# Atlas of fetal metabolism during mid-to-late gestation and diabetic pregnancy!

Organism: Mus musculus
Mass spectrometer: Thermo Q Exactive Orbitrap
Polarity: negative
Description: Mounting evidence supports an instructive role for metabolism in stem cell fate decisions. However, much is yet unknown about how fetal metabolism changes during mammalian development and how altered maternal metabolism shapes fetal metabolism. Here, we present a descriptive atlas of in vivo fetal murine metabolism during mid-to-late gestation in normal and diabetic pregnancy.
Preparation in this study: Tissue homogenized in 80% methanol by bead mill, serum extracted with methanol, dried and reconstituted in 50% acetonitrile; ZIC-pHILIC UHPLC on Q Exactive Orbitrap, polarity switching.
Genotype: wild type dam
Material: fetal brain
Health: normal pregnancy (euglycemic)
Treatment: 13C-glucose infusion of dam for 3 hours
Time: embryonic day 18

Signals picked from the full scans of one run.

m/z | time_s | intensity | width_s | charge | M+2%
345.0202 | 334 | 3.0e4 | 26 | - | -
279.0966 | 334 | 2.4e4 | 38 | - | -
308.0969 | 334 | 2.3e4 | 38 | - | -
338.1070 | 334 | 2.2e4 | 32 | - | -
94.9888 | 334 | 2.0e4 | 133 | - | -
290.0862 | 334 | 1.9e4 | 16 | - | -
244.0808 | 334 | 1.9e4 | 16 | - | -
152.0212 | 334 | 1.8e4 | 22 | - | -
397.0627 | 334 | 1.8e4 | 16 | - | -
364.0818 | 334 | 1.6e4 | 13 | - | -
392.1647 | 334 | 1.4e4 | 32 | - | -
432.1028 | 334 | 1.3e4 | 13 | - | -
138.9395 | 334 | 1.2e4 | 25 | - | -
317.0967 | 337 | 9.9e4 | 26 | - | -
293.9951 | 337 | 9.6e4 | 58 | - | -
265.0424 | 337 | 8.3e4 | 29 | - | -
182.9537 | 337 | 6.9e4 | 57 | - | -
148.0608 | 337 | 6.2e4 | 19 | - | -
184.9659 | 337 | 4.8e4 | 66 | - | -
171.0756 | 337 | 4.5e4 | 44 | - | -
116.0559 | 337 | 4.1e4 | 29 | - | -
454.1467 | 337 | 4.1e4 | 29 | - | -
417.0759 | 337 | 4.0e4 | 29 | - | -
125.0336 | 337 | 3.6e4 | 32 | - | -
395.0929 | 337 | 3.2e4 | 19 | - | -
487.1283 | 337 | 2.7e4 | 22 | - | -
184.9505 | 337 | 2.5e4 | 149 | - | -
433.0706 | 337 | 2.1e4 | 25 | - | -
306.0557 | 337 | 2.0e4 | 22 | - | -
305.0348 | 337 | 1.8e4 | 19 | - | -
182.9755 | 337 | 1.8e4 | 50 | - | -
298.9113 | 337 | 1.6e4 | 38 | - | -
421.1652 | 337 | 1.3e4 | 29 | - | -
214.0689 | 337 | 1.1e4 | 25 | - | -
425.1021 | 340 | 8.3e4 | 25 | 1 | -
208.0681 | 340 | 2.5e4 | 13 | - | -
192.0860 | 340 | 2.2e4 | 22 | - | -
280.1030 | 340 | 2.1e4 | 19 | - | -
188.9375 | 340 | 1.9e4 | 41 | - | -
140.9760 | 340 | 1.8e4 | 76 | - | -
384.0943 | 340 | 1.7e4 | 32 | - | -
244.0574 | 340 | 1.6e4 | 16 | - | -
194.9892 | 340 | 1.5e4 | 32 | - | -
220.9344 | 340 | 1.4e4 | 45 | - | -
252.0447 | 340 | 1.4e4 | 13 | - | -
233.0760 | 343 | 1.9e5 | 28 | 1 | -
143.0442 | 343 | 9.2e4 | 25 | - | -
182.9868 | 343 | 7.7e4 | 48 | - | -
784.1446 | 343 | 7.5e4 | 25 | 1 | -
371.0804 | 343 | 5.1e4 | 28 | - | -
302.1336 | 343 | 4.8e4 | 29 | - | -
150.0401 | 343 | 4.6e4 | 28 | - | -
391.5686 | 343 | 3.3e4 | 22 | - | -
455.0941 | 343 | 2.9e4 | 19 | - | -
290.0272 | 343 | 1.8e4 | 41 | - | -
152.9786 | 343 | 1.4e4 | 22 | - | -
336.1180 | 343 | 1.4e4 | 13 | - | -
253.2153 | 343 | 1.1e4 | 13 | - | -
165.0748 | 347 | 1.6e5 | 26 | - | -
105.0174 | 347 | 1.3e5 | 25 | - | -
240.0528 | 347 | 8.6e4 | 28 | - | -
360.1023 | 347 | 3.7e4 | 22 | - | -
140.9842 | 347 | 3.2e4 | 83 | - | -
341.0699 | 347 | 2.7e4 | 22 | - | -
302.0527 | 347 | 2.1e4 | 19 | - | -
246.1076 | 347 | 1.7e4 | 13 | - | -
173.9556 | 347 | 1.5e4 | 48 | - | -
145.0598 | 350 | 4.2e4 | 23 | - | -
218.0287 | 350 | 4.0e4 | 29 | - | -
361.1229 | 350 | 3.8e4 | 48 | - | -
347.0231 | 350 | 3.8e4 | 57 | - | -
296.0714 | 350 | 3.5e4 | 25 | - | -
194.9040 | 350 | 3.4e4 | 29 | - | -
114.0489 | 350 | 3.0e4 | 19 | - | -
423.0867 | 350 | 3.0e4 | 22 | - | -
129.0364 | 350 | 2.5e4 | 29 | - | -
253.0295 | 350 | 2.4e4 | 45 | - | -
342.1312 | 350 | 2.3e4 | 38 | - | -
127.9970 | 350 | 2.0e4 | 32 | - | -
226.0106 | 350 | 1.9e4 | 28 | - | -
278.0863 | 350 | 1.7e4 | 13 | - | -
88.0386 | 353 | 1.7e5 | 22 | - | -
254.0320 | 353 | 1.1e5 | 19 | 1 | -
187.1067 | 353 | 9.0e4 | 22 | - | -
114.0669 | 353 | 6.6e4 | 25 | - | -
222.0421 | 353 | 5.8e4 | 22 | - | -
103.9183 | 353 | 5.1e4 | 13 | - | -
305.0607 | 353 | 5.0e4 | 22 | - | -
182.9379 | 353 | 4.6e4 | 41 | - | -
177.0387 | 353 | 3.3e4 | 29 | - | -
205.0807 | 353 | 2.8e4 | 22 | - | -
414.0684 | 353 | 2.4e4 | 13 | - | -
215.0542 | 353 | 2.2e4 | 149 | - | -
283.0763 | 353 | 2.1e4 | 41 | - | -
86.0229 | 353 | 1.6e4 | 155 | - | -
216.0129 | 353 | 1.6e4 | 82 | - | -
131.0442 | 356 | 1.7e5 | 22 | - | -
381.0284 | 356 | 1.1e5 | 57 | 1 | -
365.0334 | 356 | 9.7e4 | 73 | 1 | -
216.0856 | 356 | 8.8e4 | 22 | - | -
115.0017 | 356 | 8.7e4 | 67 | - | -
413.1335 | 356 | 7.6e4 | 25 | - | -
429.1482 | 356 | 5.8e4 | 48 | - | -
212.0213 | 356 | 5.8e4 | 19 | - | -
117.0642 | 356 | 3.8e4 | 25 | - | -
414.1490 | 356 | 3.3e4 | 13 | - | -
189.0745 | 356 | 3.3e4 | 57 | - | -
334.0998 | 356 | 3.3e4 | 13 | - | -
138.0207 | 356 | 3.0e4 | 19 | - | -
180.0713 | 356 | 2.9e4 | 22 | - | -
215.1019 | 356 | 2.8e4 | 25 | - | -
390.9785 | 356 | 2.3e4 | 48 | - | -
394.0725 | 356 | 2.1e4 | 19 | - | -
313.0019 | 356 | 2.0e4 | 45 | - | -
427.0831 | 356 | 1.9e4 | 13 | - | -
305.0092 | 356 | 1.9e4 | 13 | - | -
172.0445 | 356 | 1.8e4 | 22 | - | -
201.0860 | 356 | 1.7e4 | 41 | - | -
379.0128 | 356 | 1.7e4 | 58 | - | -
244.1171 | 356 | 1.5e4 | 51 | - | -
196.0266 | 356 | 1.5e4 | 23 | - | -
243.0855 | 356 | 1.4e4 | 25 | - | -
270.0635 | 359 | 2.0e5 | 22 | 1 | -
354.0293 | 359 | 1.6e5 | 19 | - | -
354.0806 | 359 | 1.5e5 | 22 | 1 | -
334.9891 | 359 | 1.3e5 | 19 | - | -
252.1071 | 359 | 1.1e5 | 22 | - | -
594.2061 | 359 | 1.0e5 | 16 | 1 | -
405.1015 | 359 | 1.0e5 | 19 | 1 | -
316.9785 | 359 | 9.4e4 | 19 | - | -
242.0392 | 359 | 8.7e4 | 25 | - | -
399.0938 | 359 | 8.1e4 | 19 | - | -
114.0405 | 359 | 7.4e4 | 22 | - | -
361.1380 | 359 | 7.2e4 | 13 | - | -
114.0502 | 359 | 5.1e4 | 19 | - | -
586.1748 | 359 | 4.9e4 | 13 | - | -
392.0572 | 359 | 4.9e4 | 19 | - | -
166.0159 | 359 | 4.8e4 | 22 | - | -
218.0204 | 359 | 4.5e4 | 25 | - | -
332.1329 | 359 | 4.2e4 | 19 | - | -
217.1173 | 359 | 4.0e4 | 19 | - | -
114.0686 | 359 | 3.4e4 | 28 | - | -
333.9928 | 359 | 3.3e4 | 16 | - | -
371.1069 | 359 | 3.2e4 | 22 | - | -
312.1179 | 359 | 3.0e4 | 16 | - | -
377.1535 | 359 | 2.9e4 | 35 | - | -
379.0963 | 359 | 2.8e4 | 13 | - | -
277.0844 | 359 | 2.7e4 | 16 | - | -
309.0976 | 359 | 2.5e4 | 13 | - | -
602.2379 | 359 | 2.4e4 | 16 | - | -
317.1106 | 359 | 2.4e4 | 29 | - | -
335.0402 | 359 | 2.4e4 | 16 | - | -
300.0236 | 359 | 2.3e4 | 13 | - | -
401.1536 | 359 | 2.3e4 | 16 | - | -
406.8993 | 359 | 2.3e4 | 29 | - | -
421.0752 | 359 | 2.2e4 | 16 | - | -
115.0511 | 359 | 2.1e4 | 16 | - | -
336.8962 | 359 | 2.1e4 | 51 | - | -
376.0623 | 359 | 2.0e4 | 13 | - | -
175.0597 | 359 | 1.9e4 | 63 | - | -
308.0553 | 359 | 1.7e4 | 48 | - | -
232.9227 | 359 | 1.7e4 | 58 | - | -
100.0021 | 359 | 1.5e4 | 79 | - | -
364.0495 | 359 | 1.4e4 | 51 | - | -
200.0011 | 359 | 1.2e4 | 41 | - | -
122.0228 | 359 | 1.2e4 | 54 | - | -
239.0017 | 363 | 1.5e5 | 19 | - | -
252.0641 | 363 | 1.5e5 | 28 | 1 | -
135.0447 | 363 | 1.2e5 | 32 | - | -
282.0824 | 363 | 1.0e5 | 25 | - | -
211.0374 | 363 | 9.3e4 | 25 | - | -
135.0225 | 363 | 8.8e4 | 29 | - | -
308.9929 | 363 | 8.1e4 | 19 | - | -
348.0844 | 363 | 6.6e4 | 19 | - | -
182.9540 | 363 | 6.1e4 | 57 | - | -
167.0111 | 363 | 5.9e4 | 22 | - | -
351.0714 | 363 | 5.0e4 | 19 | - | -
180.0899 | 363 | 4.8e4 | 22 | - | -
238.0053 | 363 | 4.2e4 | 16 | - | -
333.0099 | 363 | 4.1e4 | 19 | - | -
220.0806 | 363 | 4.1e4 | 32 | - | -
114.0178 | 363 | 3.9e4 | 38 | - | -
180.0368 | 363 | 3.8e4 | 22 | - | -
163.0380 | 363 | 3.6e4 | 19 | - | -
324.0547 | 363 | 3.0e4 | 25 | - | -
369.0958 | 363 | 3.0e4 | 13 | - | -
135.0386 | 363 | 2.8e4 | 19 | - | -
135.0196 | 363 | 2.7e4 | 35 | - | -
154.9452 | 363 | 2.4e4 | 146 | - | -
232.0919 | 363 | 2.2e4 | 32 | - | -
170.0803 | 363 | 2.1e4 | 73 | - | -
311.1131 | 363 | 2.1e4 | 16 | - | -
308.0107 | 363 | 2.0e4 | 22 | - | -
315.9821 | 363 | 2.0e4 | 13 | - | -
162.0387 | 363 | 1.9e4 | 38 | - | -
236.0221 | 363 | 1.6e4 | 16 | - | -
169.0850 | 363 | 1.5e4 | 114 | - | -
307.1125 | 363 | 1.5e4 | 29 | - | -
118.0126 | 363 | 1.4e4 | 45 | - | -
346.1152 | 363 | 1.4e4 | 28 | - | -
273.0267 | 366 | 1.1e5 | 19 | - | -
294.0858 | 366 | 8.2e4 | 19 | - | -
159.0754 | 366 | 7.4e4 | 25 | - | -
279.0508 | 366 | 6.5e4 | 35 | - | -
182.9948 | 366 | 6.1e4 | 48 | - | -
378.1015 | 366 | 3.9e4 | 25 | - | -
290.0861 | 366 | 3.1e4 | 22 | - | -
182.9731 | 366 | 3.0e4 | 161 | - | -
330.0645 | 366 | 2.8e4 | 22 | - | -
331.0682 | 366 | 2.7e4 | 25 | - | -
178.0525 | 366 | 2.5e4 | 19 | - | -
310.0475 | 366 | 2.4e4 | 25 | - | -
287.0958 | 366 | 2.2e4 | 22 | - | -
345.0649 | 366 | 2.0e4 | 25 | - | -
166.0206 | 366 | 2.0e4 | 123 | - | -
160.0231 | 366 | 1.5e4 | 101 | - | -
164.0366 | 369 | 1.5e5 | 19 | - | -
245.1123 | 369 | 8.0e4 | 25 | - | -
141.0649 | 369 | 6.9e4 | 25 | - | -
339.1896 | 369 | 4.7e4 | 16 | - | -
552.2558 | 369 | 3.3e4 | 13 | - | -
356.0630 | 369 | 3.0e4 | 13 | - | -
135.0694 | 369 | 2.9e4 | 25 | - | -
184.9673 | 369 | 1.6e4 | 32 | - | -
363.1512 | 372 | 6.1e4 | 19 | - | -
362.1001 | 372 | 5.4e4 | 19 | - | -
356.1173 | 372 | 4.5e4 | 32 | - | -
238.0485 | 372 | 3.8e4 | 32 | - | -
120.0646 | 372 | 2.9e4 | 22 | - | -
160.0594 | 372 | 1.9e4 | 38 | - | -
326.0600 | 372 | 1.3e4 | 13 | - | -
160.9473 | 372 | 1.3e4 | 19 | - | -
309.0442 | 375 | 1.6e5 | 29 | - | -
103.0018 | 375 | 1.6e5 | 25 | - | -
133.0122 | 375 | 1.3e5 | 25 | - | -
365.1174 | 375 | 1.1e5 | 16 | - | -
73.0277 | 375 | 9.3e4 | 32 | - | -
326.0704 | 375 | 8.7e4 | 32 | 1 | -
347.1072 | 375 | 8.2e4 | 16 | - | -
227.1016 | 375 | 6.9e4 | 85 | - | -
195.0730 | 375 | 4.6e4 | 16 | - | -
325.0387 | 375 | 2.7e4 | 28 | - | -
334.1960 | 375 | 2.6e4 | 13 | - | -
225.0361 | 375 | 2.6e4 | 16 | - | -
364.1333 | 375 | 2.6e4 | 13 | - | -
204.0858 | 375 | 2.2e4 | 22 | - | -
287.0668 | 375 | 2.1e4 | 16 | - | -
286.9971 | 375 | 2.0e4 | 16 | - | -
290.0668 | 375 | 2.0e4 | 13 | - | -
479.0752 | 375 | 1.7e4 | 16 | - | -
236.0756 | 375 | 1.6e4 | 16 | - | -
220.1170 | 378 | 1.5e5 | 25 | - | -
158.1165 | 378 | 1.0e5 | 25 | - | -
135.0116 | 378 | 9.6e4 | 16 | - | -
141.0148 | 378 | 9.2e4 | 22 | - | -
345.1013 | 378 | 8.6e4 | 19 | - | -
355.0494 | 378 | 8.4e4 | 22 | - | -
99.0433 | 378 | 7.9e4 | 22 | - | -
327.1570 | 378 | 6.9e4 | 22 | - | -
185.0047 | 378 | 6.3e4 | 19 | - | -
262.1278 | 378 | 6.1e4 | 19 | - | -
160.0958 | 378 | 5.6e4 | 22 | - | -
154.0158 | 378 | 5.4e4 | 19 | - | -
203.1018 | 378 | 3.9e4 | 22 | - | -
206.1012 | 378 | 3.4e4 | 19 | - | -
144.1010 | 378 | 3.4e4 | 19 | - | -
224.9972 | 378 | 2.8e4 | 16 | - | -
178.1065 | 378 | 2.6e4 | 16 | - | -
341.0698 | 378 | 2.5e4 | 13 | - | -
350.1065 | 378 | 2.3e4 | 13 | - | -
201.1226 | 378 | 2.3e4 | 19 | - | -
296.1328 | 378 | 2.2e4 | 19 | - | -
161.0548 | 378 | 2.0e4 | 22 | - | -
74.9920 | 378 | 1.8e4 | 108 | - | -
405.0929 | 378 | 1.6e4 | 13 | - | -
303.0561 | 381 | 1.5e5 | 19 | - | -
315.0908 | 381 | 7.4e4 | 19 | 1 | -
335.0478 | 381 | 6.7e4 | 16 | - | -
182.9706 | 381 | 6.6e4 | 158 | - | -
323.0767 | 381 | 6.6e4 | 19 | - | -
437.0670 | 381 | 6.0e4 | 19 | - | -
90.9695 | 381 | 5.3e4 | 148 | - | -
267.0233 | 381 | 5.0e4 | 16 | - | -
197.0201 | 381 | 4.1e4 | 22 | - | -
406.1453 | 381 | 3.5e4 | 16 | - | -
135.0162 | 381 | 2.4e4 | 29 | - | -
157.0097 | 381 | 2.3e4 | 25 | - | -
129.0367 | 381 | 2.3e4 | 38 | - | -
182.9284 | 381 | 2.2e4 | 70 | - | -
403.0252 | 381 | 2.0e4 | 12 | - | -
341.0349 | 381 | 1.6e4 | 16 | - | -
113.0588 | 381 | 1.6e4 | 143 | - | -
142.9152 | 385 | 9.0e4 | 22 | - | -
377.0559 | 385 | 4.0e4 | 25 | - | -
182.9794 | 385 | 3.1e4 | 25 | - | -
184.9863 | 385 | 2.7e4 | 57 | - | -
94.9911 | 385 | 2.5e4 | 82 | - | -
353.0874 | 385 | 2.1e4 | 16 | - | -
357.0297 | 385 | 2.1e4 | 22 | - | -
455.0772 | 385 | 2.0e4 | 16 | - | -
178.8131 | 385 | 1.8e4 | 16 | - | -
191.0540 | 385 | 1.8e4 | 19 | - | -
284.1231 | 385 | 1.7e4 | 22 | - | -
331.0507 | 385 | 1.5e4 | 12 | - | -
168.0161 | 385 | 1.4e4 | 16 | - | -
307.0649 | 388 | 1.8e5 | 28 | 1 | -
78.9171 | 388 | 1.7e5 | 31 | - | -
359.0455 | 388 | 1.2e5 | 25 | - | -
146.0802 | 388 | 9.9e4 | 19 | - | -
140.9172 | 388 | 9.2e4 | 19 | - | -
257.0760 | 388 | 9.0e4 | 22 | - | -
260.9784 | 388 | 8.9e4 | 19 | - | -
252.9335 | 388 | 8.3e4 | 25 | - | -
254.9314 | 388 | 7.7e4 | 25 | - | -
198.0695 | 388 | 7.4e4 | 16 | - | -
174.0387 | 388 | 5.3e4 | 44 | - | -
282.1175 | 388 | 3.9e4 | 25 | - | -
256.0574 | 388 | 3.4e4 | 19 | - | -
248.9433 | 388 | 2.7e4 | 13 | - | -
246.9453 | 388 | 2.6e4 | 13 | - | -
456.1279 | 388 | 2.5e4 | 16 | - | -
435.0509 | 388 | 2.0e4 | 16 | - | -
187.0360 | 388 | 1.9e4 | 13 | - | -
206.7870 | 391 | 9.0e4 | 16 | - | -
258.9805 | 391 | 8.7e4 | 19 | - | -
271.9580 | 391 | 7.8e4 | 28 | - | -
269.9601 | 391 | 7.6e4 | 28 | - | -
257.8172 | 391 | 5.9e4 | 13 | - | -
252.8822 | 391 | 5.5e4 | 22 | - | -
204.7895 | 391 | 5.4e4 | 13 | - | -
96.9780 | 391 | 4.8e4 | 22 | - | -
302.9997 | 391 | 4.8e4 | 16 | - | -
255.8203 | 391 | 4.7e4 | 13 | - | -
208.7844 | 391 | 4.3e4 | 13 | - | -
224.0109 | 391 | 4.2e4 | 19 | - | -
125.0336 | 391 | 4.0e4 | 22 | - | -
333.0665 | 391 | 3.9e4 | 13 | - | -
193.8133 | 391 | 3.3e4 | 13 | - | -
272.0525 | 391 | 3.1e4 | 16 | - | -
246.0965 | 391 | 2.9e4 | 22 | - | -
192.9863 | 391 | 2.9e4 | 16 | - | -
252.0528 | 391 | 2.6e4 | 22 | - | -
449.1014 | 391 | 2.3e4 | 16 | - | -
419.0882 | 391 | 2.2e4 | 13 | - | -
118.9497 | 391 | 1.5e4 | 13 | - | -
118.0487 | 394 | 1.8e5 | 13 | - | -
293.0527 | 394 | 1.2e5 | 22 | - | -
357.0649 | 394 | 8.9e4 | 44 | - | -
201.8000 | 394 | 7.7e4 | 16 | - | -
134.8926 | 394 | 6.9e4 | 22 | - | -
196.0629 | 394 | 6.5e4 | 25 | - | -
239.1131 | 394 | 5.4e4 | 16 | - | -
254.8801 | 394 | 5.1e4 | 22 | - | -
158.8446 | 394 | 4.9e4 | 13 | - | -
218.0411 | 394 | 4.5e4 | 19 | - | -
342.0718 | 394 | 3.9e4 | 19 | - | -
268.9284 | 394 | 3.3e4 | 19 | - | -
330.9167 | 394 | 3.3e4 | 16 | - | -
159.5403 | 394 | 3.0e4 | 19 | - | -
74.9601 | 394 | 2.8e4 | 16 | - | -
211.0815 | 394 | 2.8e4 | 22 | - | -
270.9268 | 394 | 2.7e4 | 19 | - | -
138.8733 | 394 | 2.7e4 | 13 | - | -
378.0938 | 394 | 2.6e4 | 22 | - | -
188.0657 | 394 | 2.5e4 | 19 | - | -
290.9525 | 394 | 2.2e4 | 16 | - | -
224.9385 | 394 | 1.7e4 | 13 | - | -
283.0277 | 394 | 1.4e4 | 19 | - | -
236.1718 | 394 | 1.4e4 | 22 | - | -
92.9261 | 397 | 1.3e5 | 22 | - | -
94.9232 | 397 | 1.0e5 | 22 | - | -
304.0137 | 397 | 6.7e4 | 22 | - | -
132.8658 | 397 | 6.6e4 | 41 | - | -
96.9575 | 397 | 5.5e4 | 19 | - | -
306.0106 | 397 | 5.5e4 | 19 | - | -
165.0321 | 397 | 4.9e4 | 22 | - | -
221.0508 | 397 | 4.3e4 | 28 | - | -
312.9062 | 397 | 4.3e4 | 22 | - | -
152.8816 | 397 | 4.1e4 | 13 | - | -
134.8630 | 397 | 3.9e4 | 38 | - | -
369.0823 | 397 | 3.8e4 | 29 | - | -
327.0841 | 397 | 3.4e4 | 35 | - | -
190.0490 | 397 | 3.4e4 | 22 | - | -
150.8845 | 397 | 3.2e4 | 13 | - | -
174.9760 | 397 | 2.7e4 | 19 | - | -
226.9365 | 397 | 2.7e4 | 13 | - | -
170.8313 | 397 | 2.7e4 | 13 | - | -
218.9389 | 397 | 2.4e4 | 16 | - | -
288.9546 | 397 | 2.1e4 | 16 | - | -
226.9585 | 400 | 7.6e4 | 19 | - | -
228.9536 | 400 | 3.1e4 | 25 | - | -
248.9764 | 400 | 2.6e4 | 19 | - | -
358.1230 | 400 | 2.3e4 | 22 | - | -
118.0207 | 400 | 2.1e4 | 101 | - | -
136.8610 | 400 | 2.0e4 | 19 | - | -
402.1044 | 400 | 2.0e4 | 25 | - | -
156.9654 | 400 | 1.8e4 | 13 | - | -
226.9762 | 400 | 1.6e4 | 13 | - | -
210.9296 | 403 | 1.5e5 | 25 | - | -
326.0624 | 403 | 1.4e5 | 19 | - | -
